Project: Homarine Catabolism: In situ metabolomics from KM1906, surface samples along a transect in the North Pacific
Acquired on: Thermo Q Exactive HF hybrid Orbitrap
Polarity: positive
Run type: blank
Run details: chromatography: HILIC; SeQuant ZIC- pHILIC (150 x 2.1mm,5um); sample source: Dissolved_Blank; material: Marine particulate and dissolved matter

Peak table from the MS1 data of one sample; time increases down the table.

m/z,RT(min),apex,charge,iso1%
195.088,14.37,1.6e4,-,-
401.870,14.37,1.5e4,-,-
482.965,14.39,3.7e4,-,-
292.942,14.39,3.6e4,-,-
712.952,14.39,2.0e4,-,-
366.909,14.39,1.9e4,-,-
717.908,14.39,1.9e4,-,-
722.863,14.39,1.7e4,-,-
129.091,14.39,1.7e4,-,-
398.812,14.39,1.5e4,-,-
363.016,14.40,2.4e4,-,-
612.825,14.40,2.0e4,-,-
481.903,14.40,1.5e4,-,-
140.143,14.40,1.5e4,-,-
727.818,14.40,1.4e4,-,-
372.926,14.42,5.6e4,-,-
367.971,14.42,5.2e4,-,-
602.914,14.42,4.1e4,-,-
607.870,14.42,3.4e4,-,-
492.876,14.42,3.3e4,-,-
597.959,14.42,2.9e4,-,-
486.859,14.42,2.2e4,-,-
478.009,14.42,1.7e4,-,-
168.123,14.42,1.5e4,-,-
358.201,14.42,1.5e4,-,-
116.082,14.42,1.5e4,-,-
593.003,14.42,1.5e4,-,-
240.906,14.44,5.9e4,-,-
285.964,14.44,5.8e4,-,-
264.884,14.44,3.8e4,-,-
450.904,14.44,2.2e4,-,-
198.943,14.44,1.8e4,-,-
335.910,14.44,1.8e4,-,-
130.065,14.44,1.7e4,-,-
377.882,14.45,5.1e4,-,-
235.950,14.45,4.9e4,-,-
460.815,14.45,2.1e4,-,-
281.008,14.45,1.8e4,-,-
161.059,14.45,1.6e4,-,-
402.867,14.45,1.5e4,-,-
405.913,14.47,2.5e4,-,-
502.787,14.47,2.5e4,-,-
497.831,14.47,2.4e4,-,-
333.968,14.47,1.9e4,-,-
93.045,14.47,1.9e4,-,-
259.928,14.47,1.7e4,-,-
97.017,14.48,1.8e4,-,-
613.849,14.48,1.5e4,-,-
260.001,14.50,7.7e4,-,-
218.975,14.50,3.9e4,-,-
373.950,14.50,3.4e4,-,-
139.988,14.50,3.0e4,-,-
224.979,14.50,2.3e4,-,-
319.879,14.50,2.3e4,-,-
303.914,14.50,2.3e4,-,-
354.026,14.50,2.0e4,-,-
455.859,14.50,2.0e4,-,-
451.927,14.50,1.8e4,-,-
197.154,14.50,1.7e4,-,-
140.126,14.50,1.6e4,-,-
436.342,14.50,1.5e4,-,-
148.039,14.50,1.5e4,-,-
378.905,14.51,4.6e4,-,-
493.900,14.51,2.0e4,-,-
240.956,14.53,5.1e4,-,-
314.147,14.53,1.7e4,-,-
180.894,14.54,3.3e4,-,-
342.900,14.54,2.6e4,-,-
270.885,14.54,1.8e4,-,-
498.855,14.56,5.7e4,1,32
239.922,14.56,4.0e4,-,-
300.928,14.56,3.7e4,-,-
70.041,14.56,2.3e4,-,-
497.858,14.56,1.9e4,-,-
306.852,14.56,1.9e4,-,-
97.051,14.56,1.9e4,-,-
136.062,14.56,1.7e4,-,-
194.997,14.56,1.7e4,-,-
164.107,14.56,1.6e4,-,-
340.348,14.56,1.5e4,-,-
204.913,14.58,4.7e4,-,-
420.877,14.58,4.5e4,-,-
85.051,14.58,3.7e4,-,-
86.097,14.58,2.4e4,-,-
338.885,14.58,2.2e4,-,-
369.135,14.58,2.1e4,-,-
73.040,14.58,2.1e4,-,-
107.061,14.58,2.1e4,-,-
520.837,14.58,2.0e4,-,-
113.046,14.58,1.9e4,-,-
576.833,14.58,1.8e4,-,-
357.098,14.58,1.7e4,-,-
174.112,14.58,1.6e4,-,-
127.087,14.58,1.6e4,-,-
315.301,14.58,1.5e4,-,-
120.081,14.58,1.5e4,-,-
416.373,14.59,1.7e4,-,-
137.057,14.61,2.2e4,-,-
200.968,14.61,1.9e4,-,-
124.041,14.61,1.8e4,-,-
